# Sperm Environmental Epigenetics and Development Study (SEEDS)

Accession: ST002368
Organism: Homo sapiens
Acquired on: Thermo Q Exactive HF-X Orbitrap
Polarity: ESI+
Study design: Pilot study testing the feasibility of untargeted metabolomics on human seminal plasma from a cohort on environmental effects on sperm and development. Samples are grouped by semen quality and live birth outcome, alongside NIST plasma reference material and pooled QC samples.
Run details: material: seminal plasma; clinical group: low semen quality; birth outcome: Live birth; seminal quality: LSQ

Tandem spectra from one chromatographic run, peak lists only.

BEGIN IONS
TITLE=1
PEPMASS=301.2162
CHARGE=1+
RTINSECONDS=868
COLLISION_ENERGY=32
52.0113 34
55.9292 34
155.0384 66
160.0824 42
161.0838 39
173.0493 40
175.0448 100
193.0553 47
217.1485 59
245.0790 46
283.2029 43
END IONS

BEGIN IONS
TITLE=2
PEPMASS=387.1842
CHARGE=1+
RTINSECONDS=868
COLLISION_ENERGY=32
165.0236 5
183.0325 7
247.1046 5
265.1145 4
279.0915 4
355.1558 52
373.1676 100
END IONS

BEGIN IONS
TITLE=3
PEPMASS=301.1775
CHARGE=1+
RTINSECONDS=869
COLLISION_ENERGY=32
155.0378 36
173.0490 91
175.0443 100
187.1122 43
193.0537 71
217.1540 31
245.0775 67
283.1998 31
END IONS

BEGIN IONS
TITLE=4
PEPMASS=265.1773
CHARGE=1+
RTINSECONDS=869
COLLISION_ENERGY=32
72.9377 31
84.9598 19
146.9751 30
172.9756 19
190.9833 20
202.9860 36
206.8699 24
208.8826 24
218.8731 21
218.9172 20
220.9962 42
224.8800 34
227.9519 56
232.9955 15
234.9588 25
236.9562 32
237.9136 14
265.1735 100
END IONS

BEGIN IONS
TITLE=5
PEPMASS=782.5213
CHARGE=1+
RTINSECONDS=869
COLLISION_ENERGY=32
67.0547 3
71.0856 4
79.0543 3
81.0700 4
86.0967 6
86.9409 4
93.0699 4
95.0856 4
105.0701 4
107.0491 4
117.0704 5
119.0860 4
131.0865 6
133.1021 4
145.1018 4
159.0815 5
169.1004 3
176.1432 4
191.1435 4
208.1333 5
215.1437 11
222.1479 12
234.1501 7
281.1962 4
288.1971 4
299.1985 9
334.2092 5
348.2216 5
402.3007 10
430.2965 7
446.2917 11
448.1648 4
448.3069 100
550.3624 6
764.5065 42
782.5204 96
END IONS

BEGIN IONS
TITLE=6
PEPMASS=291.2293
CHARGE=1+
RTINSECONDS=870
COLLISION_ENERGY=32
51.9405 5
63.0875 4
70.9592 4
72.9378 6
85.1021 5
98.0986 4
100.9540 5
109.1010 5
176.0817 12
190.8741 5
200.8558 5
202.8733 10
208.8844 10
218.8683 37
219.8741 9
220.8845 16
245.1899 11
249.1871 18
259.1136 12
259.1687 6
262.8282 7
262.9298 6
263.8286 7
276.9450 6
291.2269 100
END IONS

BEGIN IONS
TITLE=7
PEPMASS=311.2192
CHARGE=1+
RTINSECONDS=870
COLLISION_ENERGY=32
80.9481 3
84.9593 3
146.9757 2
218.8686 2
225.0423 3
241.0401 2
296.9119 2
311.2195 100
END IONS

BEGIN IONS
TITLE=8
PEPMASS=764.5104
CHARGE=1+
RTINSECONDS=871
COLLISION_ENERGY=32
80.9478 12
201.1530 9
247.1585 9
303.2212 8
375.2552 9
404.9643 7
430.2962 35
448.3088 11
746.4951 33
764.5053 100
END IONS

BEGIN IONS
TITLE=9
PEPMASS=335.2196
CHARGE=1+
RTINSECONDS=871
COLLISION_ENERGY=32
84.9599 21
91.0534 32
216.8748 14
219.1749 100
299.2003 27
302.7633 14
303.1404 22
317.2109 44
321.1368 29
END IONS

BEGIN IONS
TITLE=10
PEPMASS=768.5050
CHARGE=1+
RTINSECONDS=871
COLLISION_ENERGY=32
80.9485 13
99.8668 8
105.0692 11
202.1532 9
416.2783 13
432.3070 32
433.3101 36
434.2953 19
439.0720 10
558.0826 10
750.4875 16
768.5032 100
END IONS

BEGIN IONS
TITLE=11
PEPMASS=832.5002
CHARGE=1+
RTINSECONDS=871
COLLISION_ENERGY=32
140.9392 22
175.0742 21
229.3169 25
832.4930 100
END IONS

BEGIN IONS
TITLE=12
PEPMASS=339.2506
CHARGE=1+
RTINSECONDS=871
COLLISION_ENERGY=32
202.8739 1
339.2515 100
END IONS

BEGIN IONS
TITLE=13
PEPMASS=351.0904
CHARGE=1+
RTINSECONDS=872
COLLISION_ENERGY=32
56.9568 4
80.9479 5
84.9377 6
87.0231 3
99.0796 4
139.0160 4
200.8573 4
201.8652 7
202.8733 37
203.8784 6
216.8909 6
218.8687 40
219.8744 7
220.8839 35
230.8700 6
234.8999 6
258.8619 8
274.9788 13
304.9422 40
319.2057 11
322.9546 52
336.9455 6
337.2088 4
337.8459 4
340.9572 5
351.0898 100
END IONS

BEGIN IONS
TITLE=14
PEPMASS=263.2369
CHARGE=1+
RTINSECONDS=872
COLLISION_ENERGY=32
57.0701 16
67.0544 23
69.0698 13
71.0855 9
79.0542 13
81.0699 43
83.0855 11
84.9595 14
91.0538 10
93.0703 18
95.0857 58
97.1010 7
105.0694 10
107.0858 24
109.1014 38
119.0860 21
121.1012 31
123.1166 24
133.1011 29
135.1170 18
137.1322 12
141.1270 7
147.1172 22
149.1321 15
161.1330 23
163.1476 14
165.1634 8
174.8998 12
175.1497 18
189.1628 11
190.8742 7
208.8830 10
219.2108 10
230.9366 6
245.2272 100
248.9030 10
END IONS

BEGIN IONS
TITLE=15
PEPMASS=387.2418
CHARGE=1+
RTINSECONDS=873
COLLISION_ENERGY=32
319.1951 5
337.2051 31
355.2160 100
373.2286 28
END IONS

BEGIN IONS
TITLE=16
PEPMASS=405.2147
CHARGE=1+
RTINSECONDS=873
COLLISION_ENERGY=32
80.9479 6
125.1235 4
131.0007 7
139.0727 10
142.9999 5
158.9957 6
170.9944 11
173.0128 9
174.9904 11
185.0149 4
189.0056 14
201.0410 10
215.0604 5
230.0434 6
232.1089 18
262.0337 8
289.1768 4
302.7998 4
371.1726 14
373.1883 100
389.1854 10
391.1976 45
END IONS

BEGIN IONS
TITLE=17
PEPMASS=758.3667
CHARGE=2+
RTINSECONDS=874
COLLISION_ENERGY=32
291.8052 11
303.8084 7
307.8026 7
308.8082 6
377.8777 7
395.9016 6
397.9044 7
405.8748 15
423.8893 7
433.9246 6
435.9176 13
436.9213 6
437.9198 15
439.9144 39
440.9191 12
453.9337 14
467.9175 7
538.8648 6
584.9025 12
594.8979 10
595.8956 7
596.8983 42
597.8954 10
598.8908 100
599.8940 38
600.8900 11
610.8974 7
612.9116 15
613.9044 10
740.4504 11
755.8688 16
759.8732 9
772.8610 7
916.8298 12
917.8243 16
918.8486 13
END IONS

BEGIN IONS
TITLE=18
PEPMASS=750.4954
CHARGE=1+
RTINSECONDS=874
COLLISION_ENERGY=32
69.5882 5
224.5931 6
416.2787 100
732.4682 12
750.4864 26
END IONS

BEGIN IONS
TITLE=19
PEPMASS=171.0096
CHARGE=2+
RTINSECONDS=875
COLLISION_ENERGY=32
62.9357 6
72.0447 13
74.9310 32
78.9307 14
78.9498 4
79.9383 6
83.0860 4
89.0710 29
92.9465 14
95.9334 28
96.9411 10
97.9489 3
106.9574 24
108.9413 90
110.9569 100
114.9708 5
120.9525 5
122.9571 4
124.9370 10
124.9702 13
126.9519 8
128.9869 6
136.9363 7
138.9515 14
139.0071 5
142.9469 5
143.0032 4
155.0022 5
156.9640 17
157.0181 99
158.0169 8
END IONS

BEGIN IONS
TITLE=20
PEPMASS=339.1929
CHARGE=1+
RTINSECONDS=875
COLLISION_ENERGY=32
84.9380 22
202.8727 95
203.8743 24
218.8683 54
219.8723 23
220.8847 98
286.9297 22
292.9253 26
304.9422 79
310.9296 100
322.9500 100
328.9435 35
END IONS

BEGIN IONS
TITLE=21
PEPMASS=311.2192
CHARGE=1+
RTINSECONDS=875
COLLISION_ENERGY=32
51.9403 1
73.0463 2
80.9480 3
84.9595 2
96.9365 1
218.8648 3
225.0434 3
311.2192 100
END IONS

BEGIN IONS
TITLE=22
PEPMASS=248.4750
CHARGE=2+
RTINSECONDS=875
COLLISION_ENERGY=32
58.9608 10
72.9373 11
80.9478 22
84.9595 16
90.9869 16
91.2963 7
99.0802 43
128.9628 11
139.0726 14
142.9781 9
143.6175 8
146.9749 13
152.9470 16
156.8913 24
159.0650 30
163.0397 12
170.9575 29
174.9009 24
184.8855 31
185.9976 13
188.0239 16
188.9683 63
189.0196 20
192.9123 10
202.8953 89
202.9848 43
206.9775 17
216.0168 23
217.0103 11
220.0291 10
220.4442 10
220.9066 100
220.9939 29
227.4526 20
234.0469 12
234.9186 10
END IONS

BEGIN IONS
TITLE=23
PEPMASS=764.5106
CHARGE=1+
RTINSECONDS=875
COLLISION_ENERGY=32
189.1522 4
201.1528 5
215.1429 3
247.1587 5
299.1998 5
303.2197 5
384.2913 4
430.2952 100
764.5058 5
END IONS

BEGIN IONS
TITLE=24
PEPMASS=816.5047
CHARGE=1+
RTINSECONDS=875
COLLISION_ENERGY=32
184.0741 12
482.2900 29
783.5282 10
798.4955 18
816.5116 100
END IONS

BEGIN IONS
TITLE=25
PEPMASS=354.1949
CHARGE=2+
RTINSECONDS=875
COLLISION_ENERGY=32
57.2248 21
66.6155 21
72.9273 20
80.9476 27
97.5155 23
124.0143 22
216.4274 39
345.1900 100
690.4641 24
END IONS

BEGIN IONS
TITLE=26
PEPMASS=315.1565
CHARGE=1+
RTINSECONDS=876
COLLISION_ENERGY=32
80.9486 37
82.9450 28
84.9607 35
142.9436 21
171.0063 92
187.1131 53
252.7593 22
283.0420 33
297.1802 32
301.0632 100
END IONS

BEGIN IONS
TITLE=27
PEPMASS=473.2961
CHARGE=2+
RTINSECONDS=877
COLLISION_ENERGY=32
70.9993 10
80.9481 17
165.0562 18
210.7798 14
464.2959 28
473.2974 100
END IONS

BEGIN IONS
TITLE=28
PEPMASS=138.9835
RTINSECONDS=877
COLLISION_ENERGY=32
50.0535 82
53.9957 75
56.0868 83
57.9992 98
59.0855 81
66.9270 74
74.9303 88
99.0921 100
120.0683 85
END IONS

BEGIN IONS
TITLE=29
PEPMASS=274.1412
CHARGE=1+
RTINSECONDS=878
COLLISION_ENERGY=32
51.9405 21
67.9349 18
84.9598 45
111.0115 25
127.9576 14
145.9676 18
163.9798 14
179.0918 12
182.9415 100
183.9126 81
186.9355 16
200.9523 23
201.9238 29
202.8727 20
203.8769 39
211.9423 23
218.8670 16
219.8701 45
220.8809 53
221.8838 80
227.9738 90
241.9889 17
245.9858 25
256.1776 28
END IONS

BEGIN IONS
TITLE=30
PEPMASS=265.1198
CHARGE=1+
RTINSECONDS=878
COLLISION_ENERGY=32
72.9371 11
95.0860 12
96.9373 12
109.1008 6
146.9742 16
190.8728 7
202.9846 15
206.8674 12
208.8836 12
209.1170 9
220.9952 18
224.8793 6
227.9521 16
232.9955 11
234.9578 9
236.9573 10
251.0092 9
265.1187 100
END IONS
